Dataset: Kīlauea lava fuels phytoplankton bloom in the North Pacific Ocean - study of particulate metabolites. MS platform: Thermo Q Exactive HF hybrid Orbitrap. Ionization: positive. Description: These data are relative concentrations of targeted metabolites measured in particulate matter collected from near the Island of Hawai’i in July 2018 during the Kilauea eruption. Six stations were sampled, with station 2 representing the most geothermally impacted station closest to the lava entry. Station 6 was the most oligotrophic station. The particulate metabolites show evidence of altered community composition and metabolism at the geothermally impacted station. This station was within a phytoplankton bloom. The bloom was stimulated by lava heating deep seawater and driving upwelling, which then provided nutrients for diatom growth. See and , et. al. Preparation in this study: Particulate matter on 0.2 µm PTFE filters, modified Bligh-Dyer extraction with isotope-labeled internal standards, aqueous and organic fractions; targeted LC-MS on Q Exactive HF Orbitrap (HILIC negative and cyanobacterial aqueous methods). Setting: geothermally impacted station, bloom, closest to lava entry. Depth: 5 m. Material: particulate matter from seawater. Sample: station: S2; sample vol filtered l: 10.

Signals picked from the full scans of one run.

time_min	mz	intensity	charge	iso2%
7.76	319.054	2.8e5	1	8
7.76	274.090	1.3e5	2	-
7.76	197.020	5.5e4	-	-
7.76	317.091	4.3e4	-	-
7.76	209.573	4.1e4	-	-
7.76	208.575	7.1e5	2	-
7.76	196.048	3.7e5	2	-
7.76	278.027	3.0e5	-	-
7.76	156.991	2.0e5	-	-
7.76	189.060	1.6e5	-	-
7.76	380.095	8.7e4	-	-
7.76	262.050	7.2e4	-	-
7.76	195.138	7.0e4	-	-
7.76	372.063	6.8e4	-	-
7.76	213.149	4.2e4	-	-
7.77	348.275	1.5e5	1	-
7.77	167.548	1.4e5	-	-
7.77	295.227	8.9e4	-	-
7.77	329.040	4.1e4	-	-
7.78	111.021	5.3e5	-	-
7.78	353.230	4.7e4	-	-
7.79	165.070	8.6e4	-	-
7.79	124.045	4.1e4	-	-
7.80	156.991	1.9e5	-	-
7.80	111.522	5.2e4	-	-
7.80	109.042	8.9e4	-	-
7.81	102.041	8.9e4	-	-
7.81	95.050	2.8e5	1	-
7.81	102.092	7.2e4	-	-
7.81	195.102	5.3e4	-	-
7.81	357.169	4.5e4	-	-
7.82	304.176	1.5e5	1	-
7.82	251.201	4.9e4	-	-
7.83	309.131	2.9e5	1	-
7.83	156.991	1.9e5	-	-
7.83	197.020	4.2e4	-	-
7.84	113.060	9.6e4	-	-
7.84	276.015	5.0e4	-	-
7.84	141.983	4.6e4	-	-
7.85	222.611	5.3e4	-	-
7.86	221.154	5.4e4	-	-
7.86	419.228	5.3e4	-	-
7.86	290.269	4.3e4	-	-
7.86	124.043	1.4e5	-	-
7.86	436.254	9.1e4	-	-
7.87	447.836	6.5e4	2	-
7.87	222.610	6.1e4	-	-
7.88	111.522	5.3e4	-	-
7.88	262.238	8.6e4	-	-
7.88	225.055	6.5e4	-	-
7.89	244.227	7.2e4	-	-
7.90	95.546	4.1e4	-	-
7.90	265.104	1.8e5	-	-
7.90	287.086	4.3e4	-	-
7.91	156.991	1.9e5	-	-
7.91	167.548	8.8e4	-	-
7.91	102.041	8.4e4	-	-
7.91	197.020	4.5e4	-	-
7.91	141.983	4.2e4	-	-
7.91	122.556	3.9e4	-	-
7.92	195.138	1.6e5	-	-
7.92	151.148	4.7e4	-	-
7.93	272.186	5.0e5	1	-
7.93	300.217	1.9e5	1	-
7.93	277.141	6.7e4	-	-
7.93	208.597	7.3e4	-	-
7.94	95.050	2.5e5	-	-
7.94	111.021	4.8e5	-	-
7.94	353.157	1.1e5	-	-
7.94	317.211	8.7e4	-	-
7.95	348.202	1.4e5	1	-
7.95	375.214	3.9e4	-	-
7.96	370.259	1.1e5	1	-
7.96	102.028	8.0e4	-	-
7.96	167.070	5.7e4	-	-
7.96	335.222	4.4e4	-	-
7.96	144.969	3.9e4	-	-
7.96	267.159	3.4e5	1	-
7.96	198.185	2.2e5	-	-
7.96	156.991	1.9e5	-	-
7.96	289.249	1.6e5	1	-
7.96	299.201	6.6e4	-	-
7.96	163.148	5.4e4	-	-
7.96	245.175	3.9e4	-	-
7.97	266.173	2.0e5	1	-
7.97	180.175	1.2e5	-	-
7.97	152.143	5.5e4	-	-
7.97	214.596	5.3e4	-	-
7.97	209.154	4.4e4	-	-
7.97	181.159	4.4e4	-	-
7.97	289.141	4.1e4	-	-
7.97	183.989	5.4e4	-	-
7.98	152.995	3.0e5	-	-
7.98	141.983	4.1e4	-	-
7.98	325.249	5.8e4	-	-
7.98	236.086	5.4e4	-	-
7.98	111.522	4.7e4	-	-
7.99	243.159	8.8e4	-	-
7.99	358.175	1.0e5	-	-
7.99	351.159	9.7e4	-	-
7.99	213.149	4.4e4	-	-
7.99	436.254	4.3e4	-	-
8.00	111.021	4.8e5	-	-
8.00	156.991	2.2e5	-	-
8.00	231.159	1.8e5	1	-
8.00	196.597	7.3e4	-	-
8.00	167.143	4.6e4	-	-
8.00	214.986	4.3e4	-	-
8.01	176.083	4.9e4	-	-
8.01	197.020	5.3e4	-	-
8.02	141.984	4.2e4	-	-
8.02	359.181	9.7e4	1	-
8.03	177.055	1.3e5	-	-
8.03	357.169	4.1e4	-	-
8.04	102.027	8.9e4	-	-
8.04	311.136	8.2e4	-	-
8.04	183.988	4.7e4	-	-
8.04	222.612	4.3e4	-	-
8.04	122.537	4.0e4	-	-
8.04	566.263	1.1e5	1	-
8.04	549.237	7.5e4	-	-
8.04	222.610	6.1e4	-	-
8.05	111.522	5.8e4	-	-
8.06	111.021	4.6e5	-	-
8.06	95.050	2.7e5	1	-
8.06	221.154	5.3e4	-	-
8.06	239.164	5.1e4	-	-
8.07	102.301	3.8e4	-	-
8.07	193.102	9.5e4	-	-
8.07	209.077	9.1e4	-	-
8.07	389.191	7.6e4	1	-
8.07	197.020	4.6e4	-	-
8.07	274.090	4.3e4	-	-
8.08	219.187	3.2e5	1	-
8.08	215.164	7.5e4	-	-
8.08	188.563	2.2e5	-	-
8.09	156.991	1.8e5	-	-
8.09	92.523	4.7e4	-	-
8.09	111.522	4.3e4	-	-
8.09	176.554	3.7e4	-	-
8.09	102.028	7.1e4	-	-
8.10	111.021	4.4e5	-	-
8.10	331.190	7.2e4	-	-
8.10	102.092	6.7e4	-	-
8.10	313.180	3.8e4	-	-
8.11	430.283	9.7e4	1	36
8.12	249.185	7.7e4	-	-
8.13	102.092	6.6e4	-	-
8.13	111.522	5.1e4	-	-
8.14	251.201	4.8e4	-	-
8.14	296.258	4.0e4	-	-
8.14	188.563	2.5e5	-	-
8.14	183.989	4.4e4	-	-
8.15	103.032	1.9e5	-	-
8.15	167.548	9.5e4	-	-
8.15	267.196	8.7e4	-	-
8.16	295.227	5.8e5	1	-
8.16	102.027	7.3e4	-	-
8.16	197.020	5.0e4	-	-
8.16	141.984	4.7e4	-	-
8.16	370.259	4.2e4	-	-
8.17	183.136	4.6e4	-	-
8.18	156.991	2.0e5	-	-
8.18	166.991	5.6e4	-	-
8.18	197.020	4.3e4	-	-
8.19	101.769	3.8e4	-	-
8.19	199.169	9.8e4	-	-
8.19	181.159	7.9e4	-	-
8.19	122.537	4.5e4	-	-
8.19	163.148	4.2e4	-	-
8.20	353.230	2.5e5	1	-
8.20	181.048	1.3e5	-	-
8.20	376.306	7.6e4	-	-
8.20	277.216	6.8e4	-	-
8.20	410.221	4.1e4	-	-
8.20	313.237	3.8e5	1	-
8.20	226.128	1.3e5	2	-
8.20	348.274	8.1e4	-	-
8.20	222.611	6.2e4	-	-
8.20	185.117	4.4e4	-	-
8.21	200.991	4.9e4	-	-
8.21	197.020	4.7e4	-	-
8.21	230.248	3.8e4	-	-
8.22	111.522	4.5e4	-	-
8.23	188.563	2.1e5	-	-
8.23	156.991	1.9e5	-	-
8.23	181.090	9.7e4	-	-
8.24	116.053	1.4e5	-	-
8.25	297.243	1.1e5	1	-
8.25	293.211	9.9e4	-	-
8.25	283.142	3.8e4	-	-
8.25	279.232	9.0e4	-	-
8.25	222.612	5.2e4	-	-
8.26	277.107	4.1e4	-	-
8.26	552.266	7.4e4	-	-
8.26	184.133	4.5e4	-	-
8.26	197.020	4.4e4	-	-
8.27	225.196	2.9e5	-	-
8.27	156.991	1.8e5	-	-
8.27	111.522	4.5e4	-	-
8.28	175.112	5.0e4	-	-
8.28	99.014	4.2e4	-	-
8.28	95.546	3.9e4	-	-
8.29	156.991	1.9e5	-	-
8.29	102.092	7.3e4	-	-
8.29	260.555	4.9e4	-	-
8.29	111.021	5.1e5	-	-
8.29	113.017	4.1e4	-	-
8.30	226.199	4.7e4	-	-
8.30	179.107	4.7e4	-	-
8.31	183.139	1.2e5	-	-
8.31	103.038	9.9e4	-	-
8.32	111.522	4.6e4	-	-
8.32	450.270	4.5e4	-	-
8.32	200.991	4.3e4	-	-
8.32	197.020	4.3e4	-	-
8.32	111.021	4.5e5	-	-
8.33	197.020	3.9e4	-	-
8.34	111.522	4.7e4	-	-
8.35	223.163	2.3e5	1	-
8.35	285.137	1.0e5	-	-
8.35	172.115	4.2e4	-	-
8.36	183.988	4.7e4	-	-
8.37	113.518	4.2e4	-	-
8.38	109.522	2.1e5	-	-
8.39	102.042	8.3e4	-	-
8.39	102.027	7.6e4	-	-
8.39	285.206	4.6e4	-	-
8.40	188.563	2.0e5	-	-
8.40	156.991	1.9e5	-	-
8.40	102.092	6.2e4	-	-
8.42	111.021	4.7e5	-	-
8.42	103.532	5.2e4	-	-
8.43	229.199	6.3e4	-	-
8.43	123.547	4.2e4	-	-
8.43	188.563	2.0e5	-	-
8.43	197.020	4.9e4	-	-
8.44	415.233	8.4e4	-	-
8.44	101.769	4.2e4	-	-
8.44	102.301	4.1e4	-	-
8.44	111.522	4.9e4	-	-
8.45	293.211	8.4e4	-	-
8.45	450.270	8.4e4	-	-
8.45	253.180	4.7e4	-	-
8.45	275.201	4.4e4	-	-
8.45	433.243	3.9e4	-	-
8.45	228.196	4.2e5	-	-
8.45	102.092	7.9e4	-	-
8.46	156.991	1.9e5	-	-
8.46	141.984	5.0e4	-	-
8.47	102.092	6.8e4	-	-
8.48	331.248	3.0e5	1	-
8.48	295.227	1.5e5	1	-
8.48	353.230	8.9e4	1	-
8.48	214.986	4.4e4	-	-
8.48	200.991	4.4e4	-	-
8.49	95.050	2.1e5	-	-
8.49	313.237	1.7e5	1	-
8.49	239.164	5.0e4	-	-
8.49	226.128	4.4e4	-	-
8.49	156.991	1.9e5	-	-
8.49	449.149	4.7e4	-	-
8.49	221.154	4.5e4	-	-
8.51	102.027	7.6e4	-	-
8.51	222.611	5.5e4	-	-
8.52	156.991	1.7e5	-	-
8.52	94.546	2.3e5	-	-
8.52	197.020	4.7e4	-	-
8.53	251.201	5.7e4	-	-
8.54	397.306	4.6e4	-	-
8.54	111.522	4.1e4	-	-
8.54	200.991	4.1e4	-	-
8.55	188.563	1.9e5	-	-
8.55	172.170	5.6e4	-	-
8.56	144.971	3.9e4	-	-
8.57	102.042	9.8e4	-	-
8.57	122.557	5.0e4	-	-
8.57	139.029	4.2e4	-	-
8.57	199.988	7.5e5	-	-
8.57	111.021	7.5e5	-	-
8.57	131.534	3.3e5	-	-
8.57	156.991	2.2e5	-	-
8.57	269.211	1.7e5	-	-
8.57	276.015	8.2e4	-	-
8.57	141.984	5.8e4	-	-
8.57	235.133	4.6e4	-	-
8.57	155.987	4.0e4	-	-
8.58	182.136	4.3e5	-	-
8.58	258.206	6.8e4	-	-
8.58	240.196	6.5e4	-	-
8.59	284.041	4.0e4	-	-
8.60	328.164	6.2e4	-	-
8.60	183.989	4.4e4	-	-
8.60	102.301	4.0e4	-	-
8.60	188.563	1.8e5	-	-
8.60	356.243	4.0e4	-	-
8.61	271.003	6.0e4	-	-
8.62	311.185	4.6e5	1	-
8.62	156.991	2.0e5	-	-
8.62	317.196	6.5e4	-	-
8.63	245.175	2.0e5	1	-
8.63	188.563	1.8e5	-	-
8.63	365.175	1.3e5	-	-
8.63	203.604	8.0e4	-	-
8.63	183.091	6.1e4	-	-
8.63	183.988	4.2e4	-	-
8.63	111.021	5.0e5	-	-
8.63	95.049	1.8e5	-	-
8.63	227.164	4.2e4	-	-
8.64	102.092	6.3e4	-	-
8.64	197.020	4.6e4	-	-
8.64	267.195	4.3e4	-	-
8.64	183.988	4.1e4	-	-
8.65	158.003	3.6e5	-	-
8.65	209.154	4.0e4	-	-
8.66	297.243	1.3e5	1	-
8.66	102.041	8.8e4	-	-
8.66	122.556	4.6e4	-	-
8.66	144.994	4.2e4	-	-
8.66	139.029	3.9e4	-	-
8.67	205.614	6.2e4	-	-
8.67	295.227	4.7e5	1	-
8.67	353.230	4.0e5	1	-
8.67	376.306	7.5e4	-	-
8.67	226.128	6.4e4	-	-
8.67	675.266	5.9e4	-	-
8.68	331.248	7.9e5	1	-
8.68	313.237	3.6e5	1	-
8.68	277.216	6.5e4	-	-
8.68	357.169	5.5e4	-	-
8.68	348.274	5.4e4	-	-
8.68	253.180	3.9e4	-	-
8.69	201.589	5.2e4	-	-
8.69	181.122	3.9e4	-	-
8.69	257.175	1.1e5	1	-
8.70	200.991	3.8e4	-	-
8.70	167.070	4.5e4	-	-
8.71	240.232	6.2e4	-	-
8.72	343.296	3.8e5	1	-
8.72	277.180	9.2e4	1	-
8.72	167.070	4.7e4	-	-
8.72	219.607	4.6e4	-	-
8.73	279.232	8.1e4	-	-
8.73	183.989	5.2e4	-	-
8.73	197.020	4.8e4	-	-
8.73	200.991	4.1e4	-	-
8.74	156.991	1.8e5	-	-
8.74	166.159	4.6e4	-	-
8.74	141.983	4.3e4	-	-
8.74	111.522	5.1e4	-	-
8.75	188.563	2.0e5	-	-
8.75	141.984	4.3e4	-	-
8.75	432.238	9.6e4	-	-
8.75	102.092	6.7e4	-	-
8.75	197.020	4.6e4	-	-
8.76	404.207	1.6e5	1	-
8.77	387.180	2.1e5	1	-
8.77	102.092	6.9e4	-	-
8.77	267.196	5.5e4	-	-
8.77	276.989	4.4e4	-	-
8.78	167.070	4.8e4	-	-
8.78	222.612	3.9e4	-	-
8.78	209.077	7.1e4	-	-
8.78	214.986	5.1e4	-	-
8.79	94.546	2.4e5	-	-
8.79	229.180	1.0e5	-	-
8.79	111.522	5.3e4	-	-
8.79	304.690	4.3e4	-	-
8.80	195.102	1.5e5	-	-
8.81	156.991	1.9e5	-	-
8.81	367.225	7.1e4	-	-
8.81	319.227	4.2e4	-	-
8.81	122.538	4.6e4	-	-
8.81	144.971	4.4e4	-	-
8.82	195.174	4.5e4	-	-
8.82	213.185	7.8e4	-	-
8.82	331.204	5.1e4	-	-
8.83	200.991	4.5e4	-	-
8.85	102.533	3.9e5	-	-
8.86	156.991	1.7e5	-	-
8.86	209.077	7.1e4	-	-
8.87	102.028	7.4e4	-	-
8.87	102.026	5.7e4	-	-
8.87	114.017	4.1e4	-	-
8.89	102.091	6.5e4	-	-
8.89	283.190	4.1e4	-	-
8.89	188.563	1.9e5	-	-
8.89	111.522	5.1e4	-	-
8.90	122.557	5.0e4	-	-
8.90	156.991	1.7e5	-	-
8.90	358.259	5.8e4	-	-
8.90	183.989	4.6e4	-	-
8.91	295.191	2.9e5	1	-
8.91	277.180	2.2e5	1	-
8.91	174.034	7.7e4	-	-
8.91	230.248	7.7e4	-	-
8.91	313.201	4.1e4	-	-
8.91	267.159	1.7e5	1	-
8.91	102.092	6.4e4	-	-
8.91	344.243	4.0e4	-	-
